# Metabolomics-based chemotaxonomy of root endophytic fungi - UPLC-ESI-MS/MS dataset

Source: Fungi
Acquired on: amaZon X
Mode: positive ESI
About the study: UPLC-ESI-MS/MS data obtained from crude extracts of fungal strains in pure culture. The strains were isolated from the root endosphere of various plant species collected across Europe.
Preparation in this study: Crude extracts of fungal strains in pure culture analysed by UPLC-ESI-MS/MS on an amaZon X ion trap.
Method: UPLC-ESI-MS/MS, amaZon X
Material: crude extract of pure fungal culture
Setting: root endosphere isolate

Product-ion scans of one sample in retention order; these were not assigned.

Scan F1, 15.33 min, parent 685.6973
429.023 [1000], 430.055 [700], 476.274 [438], 515.396 [694], 616.393 [360], 665.990 [413], 666.372 [380], 667.179 [353], 668.316 [706], 676.462 [464]

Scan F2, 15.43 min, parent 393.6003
199.112 [54], 211.138 [66], 227.115 [50], 251.132 [71], 267.141 [238], 268.162 [1000], 269.140 [336], 270.103 [48], 309.254 [68], 335.249 [133]

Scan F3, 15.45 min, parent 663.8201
495.256 [213], 496.270 [180], 497.261 [29], 551.285 [694], 552.267 [283], 552.763 [23], 553.295 [44], 607.324 [1000], 607.934 [28], 608.289 [262]

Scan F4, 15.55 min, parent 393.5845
199.075 [91], 211.094 [60], 251.136 [83], 267.155 [242], 268.143 [1000], 269.179 [464], 270.142 [71], 283.186 [52], 309.157 [63], 335.255 [148]

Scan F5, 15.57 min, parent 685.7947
355.032 [281], 383.211 [232], 429.057 [1000], 430.035 [414], 515.323 [292], 553.272 [192], 667.519 [295], 668.307 [310], 669.280 [197], 674.258 [223]

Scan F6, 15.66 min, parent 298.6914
144.021 [239], 156.113 [293], 179.022 [128], 199.147 [168], 246.179 [156], 252.741 [265], 263.142 [380], 268.243 [148], 279.032 [521], 279.241 [1000]

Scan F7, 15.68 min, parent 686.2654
355.010 [209], 429.005 [1000], 429.243 [151], 429.994 [338], 431.101 [218], 459.199 [148], 515.360 [334], 667.350 [177], 668.251 [287], 669.436 [334]

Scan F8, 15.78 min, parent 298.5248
109.100 [913], 133.032 [941], 191.115 [756], 215.147 [618], 238.085 [688], 241.213 [593], 252.780 [1000], 271.334 [798], 279.134 [999], 280.148 [761]

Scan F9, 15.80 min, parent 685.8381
355.018 [354], 371.151 [112], 429.042 [1000], 429.243 [107], 429.987 [323], 430.239 [101], 431.029 [163], 617.488 [124], 667.522 [213], 668.323 [184]

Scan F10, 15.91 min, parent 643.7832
233.101 [429], 298.991 [217], 309.260 [1000], 415.213 [397], 560.495 [372], 625.343 [287], 625.655 [309], 627.458 [271], 631.448 [430], 631.770 [333]

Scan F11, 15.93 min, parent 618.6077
255.249 [183], 269.287 [163], 283.276 [1000], 284.281 [173], 309.303 [50], 499.308 [43], 599.390 [70], 600.311 [62], 600.815 [60], 603.306 [40]

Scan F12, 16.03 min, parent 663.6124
283.347 [23], 495.264 [295], 496.254 [197], 543.297 [35], 551.289 [815], 551.950 [36], 552.283 [314], 553.270 [36], 607.334 [1000], 608.301 [398]

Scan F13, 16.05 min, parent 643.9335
262.071 [75], 307.318 [108], 309.286 [1000], 310.237 [149], 311.317 [91], 459.228 [307], 625.365 [203], 627.358 [90], 631.196 [101], 631.480 [254]

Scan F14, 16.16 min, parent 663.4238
233.186 [28], 297.266 [50], 495.246 [281], 496.245 [171], 543.357 [75], 551.249 [952], 552.256 [281], 607.341 [1000], 608.288 [313], 650.944 [42]

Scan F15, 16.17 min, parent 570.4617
177.125 [67], 283.121 [62], 323.292 [129], 371.191 [1000], 372.169 [169], 550.531 [128], 551.384 [119], 552.743 [60], 553.330 [856], 554.308 [174]

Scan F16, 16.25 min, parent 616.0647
281.266 [725], 282.206 [136], 309.277 [508], 310.229 [151], 415.186 [819], 416.216 [126], 596.781 [107], 597.343 [1000], 598.379 [248], 599.342 [192]

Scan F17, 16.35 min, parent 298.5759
137.178 [494], 143.021 [280], 147.022 [573], 161.084 [387], 177.022 [289], 214.116 [1000], 243.172 [391], 256.144 [687], 280.108 [840], 281.021 [547]

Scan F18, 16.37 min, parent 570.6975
281.254 [131], 283.153 [63], 309.267 [148], 315.014 [85], 323.261 [456], 371.174 [1000], 372.168 [120], 552.414 [99], 553.303 [763], 554.311 [317]

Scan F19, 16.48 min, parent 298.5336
114.116 [383], 133.064 [417], 147.116 [414], 181.022 [334], 195.085 [278], 251.187 [281], 253.242 [727], 254.160 [559], 274.709 [246], 280.018 [1000]

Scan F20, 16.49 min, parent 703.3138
419.142 [322], 420.128 [163], 503.298 [205], 569.322 [669], 570.300 [173], 682.877 [133], 683.377 [1000], 684.378 [737], 685.307 [352], 701.465 [610]

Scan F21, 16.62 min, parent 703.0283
309.118 [73], 429.008 [75], 503.225 [167], 569.286 [83], 589.204 [65], 590.398 [71], 683.422 [146], 684.357 [107], 685.423 [217], 701.444 [1000]

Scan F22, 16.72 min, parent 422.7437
134.151 [204], 148.126 [97], 239.126 [70], 296.158 [70], 322.224 [138], 336.273 [1000], 337.255 [367], 350.299 [126], 405.307 [153], 407.240 [143]

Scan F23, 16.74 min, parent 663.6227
424.425 [35], 495.248 [241], 496.240 [224], 497.275 [44], 551.294 [898], 552.277 [287], 607.287 [1000], 608.299 [222], 609.297 [41], 651.065 [65]

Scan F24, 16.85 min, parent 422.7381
134.148 [75], 148.116 [117], 239.124 [76], 322.246 [86], 336.259 [1000], 337.250 [262], 350.303 [80], 351.292 [77], 405.315 [151], 407.274 [80]

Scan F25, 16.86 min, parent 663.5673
495.217 [254], 496.292 [152], 543.330 [85], 549.303 [36], 551.304 [768], 552.270 [365], 553.253 [46], 607.315 [1000], 608.266 [244], 608.497 [39]

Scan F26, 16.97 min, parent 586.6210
281.244 [24], 474.297 [590], 475.271 [294], 476.208 [41], 530.336 [1000], 531.339 [234], 532.287 [21]

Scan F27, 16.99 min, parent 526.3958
177.024 [55], 239.120 [33], 283.167 [65], 315.073 [38], 327.168 [939], 328.134 [115], 507.362 [83], 508.317 [71], 509.346 [1000], 510.327 [252]

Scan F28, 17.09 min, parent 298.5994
133.076 [480], 140.109 [506], 186.178 [1000], 201.084 [244], 237.092 [709], 245.116 [365], 254.218 [215], 278.272 [572], 279.191 [947], 280.137 [377]

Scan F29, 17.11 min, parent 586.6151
281.268 [179], 283.244 [185], 371.173 [127], 372.200 [160], 474.310 [876], 475.301 [323], 530.325 [1000], 531.326 [274], 568.293 [169], 569.417 [191]

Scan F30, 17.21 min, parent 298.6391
127.084 [428], 175.051 [260], 189.115 [296], 261.158 [366], 271.241 [252], 274.022 [328], 279.156 [1000], 280.174 [584], 281.265 [400], 282.297 [435]
